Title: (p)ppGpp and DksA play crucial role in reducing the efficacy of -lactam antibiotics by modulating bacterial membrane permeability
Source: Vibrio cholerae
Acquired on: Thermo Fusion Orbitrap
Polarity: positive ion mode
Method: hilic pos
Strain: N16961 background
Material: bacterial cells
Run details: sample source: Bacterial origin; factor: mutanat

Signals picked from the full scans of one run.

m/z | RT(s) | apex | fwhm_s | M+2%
356.9826 | 132 | 2.1e4 | 44 | -
610.0562 | 132 | 1.9e4 | 18 | -
469.5597 | 132 | 1.4e4 | 25 | -
555.5544 | 132 | 1.4e4 | 30 | -
483.0202 | 132 | 1.1e4 | 39 | -
199.9699 | 132 | 1.0e4 | 48 | -
247.0733 | 132 | 9.3e3 | 27 | -
198.0642 | 132 | 8.9e3 | 34 | -
428.0201 | 132 | 7.8e3 | 34 | -
871.0779 | 134 | 9.3e4 | 28 | -
471.5570 | 134 | 4.8e4 | 28 | -
234.0409 | 134 | 3.8e4 | 32 | -
130.0863 | 134 | 3.1e4 | 18 | -
565.5206 | 134 | 2.6e4 | 41 | -
312.5472 | 134 | 2.6e4 | 30 | -
980.0804 | 134 | 2.5e4 | 28 | -
721.5340 | 134 | 2.1e4 | 42 | -
869.0806 | 134 | 2.0e4 | 28 | -
872.5754 | 134 | 1.9e4 | 27 | -
825.0636 | 134 | 1.2e4 | 30 | -
527.5560 | 134 | 1.2e4 | 12 | -
362.5550 | 134 | 8.7e3 | 25 | -
343.0418 | 134 | 7.5e3 | 18 | -
521.9838 | 134 | 6.5e3 | 41 | -
793.5703 | 134 | 5.9e3 | 9 | -
564.0225 | 134 | 5.8e3 | 18 | -
990.5449 | 134 | 5.6e3 | 14 | -
389.0565 | 135 | 7.7e4 | 30 | -
603.0665 | 135 | 6.3e4 | 28 | -
472.5555 | 135 | 6.0e4 | 27 | -
418.5537 | 135 | 5.4e4 | 27 | -
870.0797 | 135 | 5.4e4 | 28 | -
419.5523 | 135 | 5.1e4 | 28 | -
344.0414 | 135 | 4.8e4 | 30 | -
392.0520 | 135 | 4.2e4 | 28 | -
561.5264 | 135 | 3.9e4 | 42 | -
549.0647 | 135 | 3.6e4 | 28 | -
363.5535 | 135 | 3.5e4 | 28 | -
724.5297 | 135 | 3.3e4 | 34 | -
552.5587 | 135 | 2.8e4 | 28 | -
194.0701 | 135 | 2.8e4 | 28 | -
720.0189 | 135 | 2.2e4 | 44 | -
714.5635 | 135 | 2.2e4 | 28 | 37
873.5745 | 135 | 2.1e4 | 28 | -
390.0551 | 135 | 2.0e4 | 25 | -
548.0662 | 135 | 2.0e4 | 35 | -
601.0690 | 135 | 1.8e4 | 21 | -
716.0257 | 135 | 1.6e4 | 48 | -
983.0762 | 135 | 1.6e4 | 21 | 59
313.5457 | 135 | 1.6e4 | 27 | -
303.9793 | 135 | 1.6e4 | 44 | -
886.5357 | 135 | 1.5e4 | 44 | -
73.0343 | 135 | 1.5e4 | 27 | -
666.0546 | 135 | 1.4e4 | 30 | -
526.5576 | 135 | 1.3e4 | 25 | -
578.5621 | 135 | 1.2e4 | 12 | -
708.0342 | 135 | 1.2e4 | 12 | -
617.5252 | 135 | 1.2e4 | 42 | -
718.1546 | 135 | 1.2e4 | 11 | -
108.9930 | 135 | 1.1e4 | 39 | -
706.0583 | 135 | 1.1e4 | 12 | -
105.0902 | 135 | 9.7e3 | 23 | -
720.1728 | 135 | 9.3e3 | 19 | -
716.1355 | 135 | 9.3e3 | 12 | -
456.5187 | 135 | 8.9e3 | 41 | -
580.5589 | 135 | 8.7e3 | 32 | -
606.5610 | 135 | 8.6e3 | 23 | -
309.5518 | 135 | 6.9e3 | 7 | -
116.0165 | 135 | 6.0e3 | 16 | -
719.5394 | 135 | 5.9e3 | 16 | -
181.0376 | 137 | 8.7e4 | 32 | -
232.0438 | 137 | 7.6e4 | 34 | -
365.5505 | 137 | 7.5e4 | 25 | -
662.0606 | 137 | 7.2e4 | 32 | -
339.0486 | 137 | 6.2e4 | 27 | -
230.0467 | 137 | 5.8e4 | 34 | -
442.0597 | 137 | 5.6e4 | 32 | -
88.0637 | 137 | 5.2e4 | 30 | -
495.0629 | 137 | 4.9e4 | 32 | -
473.5540 | 137 | 4.3e4 | 28 | -
71.0372 | 137 | 3.8e4 | 30 | -
664.0575 | 137 | 3.7e4 | 30 | -
417.5552 | 137 | 3.6e4 | 28 | -
470.5584 | 137 | 3.3e4 | 27 | -
474.5525 | 137 | 3.1e4 | 27 | -
394.0489 | 137 | 2.4e4 | 27 | -
823.0676 | 137 | 2.3e4 | 27 | -
874.5734 | 137 | 2.2e4 | 28 | -
102.1279 | 137 | 2.1e4 | 48 | -
310.5502 | 137 | 2.0e4 | 25 | -
90.0608 | 137 | 2.0e4 | 28 | -
817.0768 | 137 | 2.0e4 | 32 | -
712.5673 | 137 | 1.9e4 | 28 | -
291.0382 | 137 | 1.9e4 | 28 | -
978.0834 | 137 | 1.8e4 | 25 | -
876.5695 | 137 | 1.6e4 | 25 | -
871.5764 | 137 | 1.6e4 | 27 | -
286.0441 | 137 | 1.6e4 | 30 | -
452.0450 | 137 | 1.4e4 | 32 | -
725.0498 | 137 | 1.2e4 | 30 | -
550.5617 | 137 | 1.2e4 | 14 | -
524.5602 | 137 | 1.2e4 | 9 | -
815.0790 | 137 | 1.2e4 | 23 | -
183.0347 | 137 | 1.1e4 | 32 | -
613.0521 | 137 | 1.0e4 | 16 | -
868.0823 | 137 | 1.0e4 | 27 | -
424.2459 | 137 | 7.8e3 | 19 | -
556.5532 | 137 | 7.2e3 | 21 | -
614.5300 | 137 | 6.0e3 | 7 | -
395.0477 | 139 | 9.9e4 | 30 | -
658.0667 | 139 | 9.3e4 | 30 | 101
609.0575 | 139 | 7.3e4 | 30 | -
723.0521 | 139 | 6.9e4 | 30 | -
364.5520 | 139 | 5.4e4 | 28 | -
366.5490 | 139 | 5.3e4 | 28 | -
656.0697 | 139 | 5.2e4 | 32 | -
337.0516 | 139 | 3.4e4 | 28 | -
397.0447 | 139 | 3.2e4 | 27 | -
819.0736 | 139 | 3.2e4 | 30 | -
821.0702 | 139 | 2.7e4 | 30 | -
341.0454 | 139 | 2.7e4 | 32 | -
554.5557 | 139 | 2.7e4 | 28 | -
611.0545 | 139 | 2.6e4 | 30 | -
979.0814 | 139 | 2.4e4 | 30 | -
196.0671 | 139 | 2.4e4 | 32 | -
713.5664 | 139 | 2.1e4 | 28 | -
421.5493 | 139 | 2.0e4 | 25 | -
416.5566 | 139 | 1.9e4 | 25 | -
475.5511 | 139 | 1.8e4 | 23 | -
881.5432 | 139 | 1.8e4 | 41 | -
566.5190 | 139 | 1.6e4 | 42 | -
654.0732 | 139 | 1.4e4 | 32 | -
284.0472 | 139 | 1.1e4 | 28 | -
977.0851 | 139 | 1.0e4 | 32 | -
288.0412 | 139 | 1.0e4 | 27 | -
236.0379 | 139 | 9.1e3 | 34 | -
870.5791 | 139 | 8.7e3 | 25 | -
686.5650 | 139 | 6.6e3 | 23 | -
678.9964 | 139 | 6.2e3 | 42 | -
739.5692 | 139 | 5.9e3 | 19 | -
110.9901 | 139 | 5.5e3 | 11 | -
739.9876 | 141 | 6.7e4 | 48 | -
885.5368 | 141 | 3.0e4 | 39 | -
305.9764 | 141 | 2.2e4 | 46 | -
724.0138 | 141 | 7.5e3 | 39 | -
251.0675 | 141 | 5.7e3 | 21 | -
431.0158 | 141 | 5.5e3 | 16 | -
718.0220 | 142 | 2.8e4 | 44 | -
362.9740 | 142 | 1.8e4 | 51 | -
128.0707 | 142 | 8.1e3 | 23 | -
484.0188 | 142 | 7.1e3 | 39 | -
152.0567 | 144 | 8.2e4 | 12 | -
244.2635 | 144 | 7.7e4 | 11 | -
173.0921 | 144 | 2.4e4 | 26 | -
398.1307 | 144 | 2.2e4 | 12 | -
156.9840 | 144 | 2.2e4 | 48 | -
327.1068 | 144 | 1.4e4 | 11 | -
297.2173 | 144 | 1.2e4 | 18 | -
756.9229 | 146 | 1.0e5 | 9 | -
473.2647 | 146 | 7.8e4 | 17 | -
758.9201 | 146 | 7.5e4 | 5 | -
258.1085 | 146 | 6.0e4 | 11 | -
218.1751 | 146 | 5.8e4 | 14 | -
750.9315 | 146 | 5.6e4 | 5 | -
137.4733 | 146 | 5.6e4 | 7 | -
136.6203 | 146 | 5.5e4 | 5 | -
282.1197 | 146 | 5.4e4 | 14 | -
274.0815 | 146 | 4.5e4 | 7 | -
119.0353 | 146 | 4.0e4 | 23 | -
110.0350 | 146 | 2.8e4 | 21 | -
322.7140 | 146 | 2.3e4 | 9 | -
283.0327 | 146 | 2.2e4 | 7 | -
326.3783 | 146 | 1.9e4 | 9 | -
216.1594 | 146 | 1.9e4 | 19 | -
318.7195 | 146 | 1.8e4 | 35 | -
248.2221 | 146 | 1.5e4 | 10 | -
154.0724 | 146 | 1.5e4 | 17 | -
101.0598 | 146 | 1.5e4 | 17 | -
81.0530 | 146 | 1.5e4 | 40 | -
610.1844 | 146 | 1.3e4 | 150 | -
258.2792 | 146 | 1.2e4 | 12 | -
331.3401 | 146 | 1.2e4 | 28 | -
193.1084 | 146 | 8.1e3 | 9 | -
280.1625 | 146 | 7.9e3 | 16 | -
283.0783 | 146 | 6.3e3 | 10 | -
287.2217 | 146 | 5.5e3 | 32 | -
114.8928 | 148 | 8.4e4 | 28 | -
175.9988 | 148 | 6.9e4 | 21 | -
262.7581 | 148 | 6.0e4 | 26 | -
137.0258 | 148 | 4.7e4 | 9 | -
114.8939 | 148 | 4.0e4 | 28 | -
165.0509 | 148 | 3.1e4 | 28 | -
437.9981 | 148 | 2.9e4 | 23 | -
137.0619 | 148 | 2.8e4 | 16 | -
288.2534 | 148 | 2.4e4 | 12 | -
468.5819 | 148 | 2.2e4 | 9 | -
366.0637 | 148 | 1.9e4 | 23 | -
246.7840 | 148 | 1.9e4 | 26 | -
116.8910 | 148 | 1.5e4 | 28 | -
394.6495 | 148 | 1.5e4 | 12 | -
506.8279 | 148 | 1.4e4 | 21 | -
434.8929 | 148 | 1.3e4 | 7 | -
116.0707 | 148 | 1.2e4 | 30 | -
214.2530 | 148 | 1.1e4 | 9 | -
396.6467 | 148 | 1.0e4 | 32 | -
312.0376 | 148 | 1.0e4 | 16 | -
354.2257 | 148 | 9.7e3 | 24 | -
420.3191 | 148 | 9.5e3 | 30 | -
590.7969 | 148 | 9.1e3 | 16 | -
398.6442 | 148 | 7.0e3 | 7 | -
522.5974 | 148 | 6.2e3 | 9 | -
502.2437 | 148 | 5.9e3 | 19 | -
137.0056 | 148 | 5.8e3 | 17 | -
360.2018 | 149 | 6.2e4 | 7 | -
196.9836 | 149 | 5.9e4 | 19 | -
430.8980 | 149 | 5.6e4 | 21 | -
260.7609 | 149 | 5.4e4 | 26 | -
367.2089 | 149 | 4.7e4 | 7 | -
336.6907 | 149 | 4.3e4 | 24 | -
674.9674 | 149 | 4.0e4 | 21 | 86
432.8952 | 149 | 3.9e4 | 21 | -
125.0364 | 149 | 3.7e4 | 7 | -
334.6934 | 149 | 3.7e4 | 10 | -
460.9026 | 149 | 3.4e4 | 9 | -
119.0605 | 149 | 3.1e4 | 7 | -
458.9054 | 149 | 3.1e4 | 19 | -
442.9315 | 149 | 3.0e4 | 19 | -
338.6880 | 149 | 3.0e4 | 10 | -
642.8666 | 149 | 2.8e4 | 7 | -
382.8227 | 149 | 2.8e4 | 9 | -
322.8669 | 149 | 2.7e4 | 19 | -
444.9287 | 149 | 2.5e4 | 19 | -
380.8255 | 149 | 2.5e4 | 19 | -
484.5559 | 149 | 2.5e4 | 7 | -
320.7167 | 149 | 2.4e4 | 10 | -
264.7553 | 149 | 2.4e4 | 26 | -
398.7968 | 149 | 2.4e4 | 19 | -
396.7997 | 149 | 2.4e4 | 9 | -
137.0636 | 149 | 2.2e4 | 19 | -
186.8283 | 149 | 2.2e4 | 26 | -
486.5532 | 149 | 2.1e4 | 7 | -
470.5793 | 149 | 2.1e4 | 24 | -
412.6207 | 149 | 2.0e4 | 17 | -
316.2231 | 149 | 2.0e4 | 14 | -
244.7870 | 149 | 2.0e4 | 33 | -
394.9212 | 149 | 1.9e4 | 23 | -
414.9239 | 149 | 1.8e4 | 23 | -
348.0916 | 149 | 1.8e4 | 24 | -
472.5765 | 149 | 1.7e4 | 9 | -
400.7941 | 149 | 1.7e4 | 12 | -
324.8641 | 149 | 1.6e4 | 19 | -
346.2338 | 149 | 1.6e4 | 10 | -
215.1390 | 149 | 1.6e4 | 7 | -
592.7941 | 149 | 1.5e4 | 17 | -
416.9212 | 149 | 1.5e4 | 23 | -
276.0689 | 149 | 1.5e4 | 14 | -
578.7632 | 149 | 1.3e4 | 19 | -
660.9907 | 149 | 1.3e4 | 9 | -
360.9606 | 149 | 1.2e4 | 17 | -
488.5507 | 149 | 1.2e4 | 12 | -
441.3073 | 149 | 1.1e4 | 9 | -
582.7577 | 149 | 1.1e4 | 21 | -
269.2112 | 149 | 1.1e4 | 24 | -
466.5846 | 149 | 1.0e4 | 23 | -
564.3378 | 149 | 1.0e4 | 56 | -
337.3143 | 149 | 1.0e4 | 26 | -
532.6852 | 149 | 9.9e3 | 16 | -
256.2636 | 149 | 9.3e3 | 23 | -
556.2755 | 149 | 8.8e3 | 14 | -
758.2215 | 149 | 8.6e3 | 26 | -
562.7892 | 149 | 8.4e3 | 17 | -
566.9366 | 149 | 8.4e3 | 19 | -
505.0375 | 149 | 8.2e3 | 17 | -
137.0858 | 149 | 7.9e3 | 9 | -
665.4948 | 149 | 6.6e3 | 17 | -
159.1128 | 149 | 6.3e3 | 12 | -
617.1964 | 149 | 5.7e3 | 14 | -
170.0925 | 151 | 8.2e4 | 19 | -
140.0019 | 151 | 6.3e4 | 35 | -
181.0285 | 151 | 5.6e4 | 30 | -
340.1634 | 151 | 3.7e4 | 7 | -
214.9557 | 151 | 2.3e4 | 19 | -
96.9219 | 151 | 2.0e4 | 26 | -
111.0554 | 151 | 1.9e4 | 30 | -
158.0125 | 151 | 1.8e4 | 24 | -
137.0241 | 151 | 1.7e4 | 17 | -
410.6234 | 151 | 1.5e4 | 33 | -
678.9623 | 151 | 1.2e4 | 19 | -
384.8200 | 151 | 1.2e4 | 17 | -
626.8922 | 151 | 1.1e4 | 16 | -
505.1836 | 151 | 1.1e4 | 10 | -
684.2030 | 151 | 1.1e4 | 26 | -
280.0967 | 151 | 1.1e4 | 28 | -
170.0964 | 151 | 1.0e4 | 32 | -
178.0355 | 151 | 1.0e4 | 84 | -
482.5587 | 151 | 9.3e3 | 16 | -
704.9724 | 151 | 8.8e3 | 16 | -
568.9338 | 151 | 8.6e3 | 16 | -
259.1289 | 151 | 8.3e3 | 7 | -
142.0349 | 151 | 8.0e3 | 19 | -
340.6855 | 151 | 7.1e3 | 30 | -
177.9968 | 151 | 6.9e3 | 9 | -
137.0607 | 153 | 3.2e4 | 21 | -
222.9769 | 153 | 2.6e4 | 7 | -
266.0885 | 153 | 2.3e4 | 21 | -
387.2603 | 153 | 1.2e4 | 12 | -
499.3380 | 153 | 1.2e4 | 10 | -
368.2416 | 153 | 8.2e3 | 37 | -
480.2807 | 153 | 7.9e3 | 23 | -
199.1693 | 153 | 7.0e3 | 30 | -
293.1748 | 153 | 6.6e3 | 31 | -
492.2490 | 153 | 6.2e3 | 9 | -
269.0625 | 155 | 1.0e5 | 26 | 10
404.1427 | 155 | 9.1e4 | 21 | -
477.0057 | 155 | 7.3e4 | 7 | -
306.8687 | 155 | 6.2e4 | 7 | -
137.0652 | 155 | 6.1e4 | 7 | -
311.1463 | 155 | 4.4e4 | 19 | -
252.0359 | 155 | 3.6e4 | 28 | -
342.2388 | 155 | 3.3e4 | 19 | -
308.8661 | 155 | 2.9e4 | 7 | -
136.9517 | 155 | 2.7e4 | 14 | -
116.0165 | 155 | 8.5e3 | 39 | -
250.1299 | 155 | 8.3e3 | 16 | -
181.0832 | 155 | 8.3e3 | 14 | -
218.9433 | 155 | 7.6e3 | 14 | -
247.0939 | 155 | 7.6e3 | 21 | -
309.2466 | 155 | 6.1e3 | 23 | -
340.9914 | 156 | 6.1e4 | 21 | 36
216.2322 | 156 | 2.7e4 | 14 | -
114.0663 | 156 | 2.4e4 | 19 | -
188.0917 | 156 | 2.0e4 | 9 | -
357.9687 | 156 | 1.9e4 | 19 | -
500.1042 | 156 | 1.6e4 | 21 | -
136.6209 | 156 | 1.5e4 | 19 | -
226.0477 | 156 | 1.4e4 | 7 | -
251.0519 | 156 | 1.3e4 | 25 | -
137.1069 | 156 | 1.2e4 | 9 | -
213.9609 | 156 | 1.1e4 | 17 | -
203.2230 | 156 | 8.9e3 | 21 | -
334.3033 | 156 | 8.2e3 | 39 | -
380.9510 | 156 | 8.0e3 | 14 | -
297.2401 | 156 | 7.7e3 | 17 | -
358.9627 | 158 | 7.1e4 | 23 | -
166.9507 | 158 | 2.9e4 | 7 | -
640.8689 | 158 | 2.1e4 | 10 | -
407.0367 | 158 | 2.1e4 | 7 | -
601.0353 | 158 | 1.9e4 | 19 | -
414.2153 | 158 | 1.9e4 | 16 | -
248.7814 | 158 | 1.1e4 | 19 | -
276.2536 | 158 | 8.9e3 | 55 | -
320.2878 | 158 | 8.4e3 | 92 | -
250.1048 | 158 | 7.7e3 | 10 | -
184.1809 | 158 | 6.9e3 | 30 | -
389.1316 | 158 | 6.8e3 | 12 | -
172.1526 | 158 | 6.6e3 | 21 | -
246.2064 | 160 | 7.7e4 | 19 | -
272.1857 | 160 | 4.2e4 | 12 | -
427.0876 | 160 | 3.0e4 | 16 | -
164.0567 | 160 | 1.9e4 | 21 | -
227.1026 | 160 | 1.8e4 | 10 | -
658.9935 | 160 | 1.6e4 | 19 | -
188.8254 | 160 | 1.1e4 | 32 | -
204.0282 | 160 | 1.1e4 | 16 | -
321.0340 | 160 | 1.0e4 | 14 | -
292.0466 | 160 | 1.0e4 | 25 | -
98.9189 | 160 | 9.1e3 | 23 | -
184.1445 | 160 | 8.0e3 | 37 | -
200.0230 | 160 | 7.4e3 | 21 | -
327.0936 | 162 | 8.6e4 | 7 | -
269.1014 | 162 | 4.0e4 | 23 | -
365.0688 | 162 | 4.0e4 | 24 | -
365.0495 | 162 | 2.6e4 | 7 | -
370.1739 | 162 | 2.2e4 | 14 | -
403.0055 | 162 | 2.0e4 | 7 | -
442.2564 | 162 | 1.8e4 | 26 | -
439.9954 | 162 | 1.5e4 | 10 | -
644.8638 | 162 | 1.4e4 | 7 | -
468.2723 | 162 | 9.3e3 | 21 | -
137.1432 | 162 | 9.0e3 | 19 | -
318.3157 | 162 | 8.4e3 | 7 | -
184.0639 | 162 | 8.1e3 | 23 | -
408.6261 | 162 | 7.0e3 | 18 | -
450.1022 | 163 | 1.1e5 | 12 | -
453.1675 | 163 | 4.5e4 | 24 | -
291.0445 | 163 | 2.7e4 | 17 | -
320.9887 | 163 | 2.0e4 | 17 | -
403.2552 | 163 | 2.0e4 | 19 | -
364.9817 | 163 | 1.6e4 | 12 | -
504.8306 | 163 | 1.2e4 | 19 | -
396.9188 | 163 | 1.2e4 | 19 | -
564.7864 | 163 | 1.1e4 | 21 | -
75.0999 | 163 | 8.4e3 | 46 | -
305.0148 | 163 | 8.1e3 | 14 | -
378.9472 | 163 | 7.9e3 | 19 | -
306.2640 | 163 | 7.8e3 | 26 | -
543.1352 | 163 | 6.4e3 | 14 | -
207.1591 | 163 | 6.2e3 | 18 | -
215.1254 | 163 | 5.7e3 | 18 | -
412.1464 | 165 | 8.7e4 | 11 | -
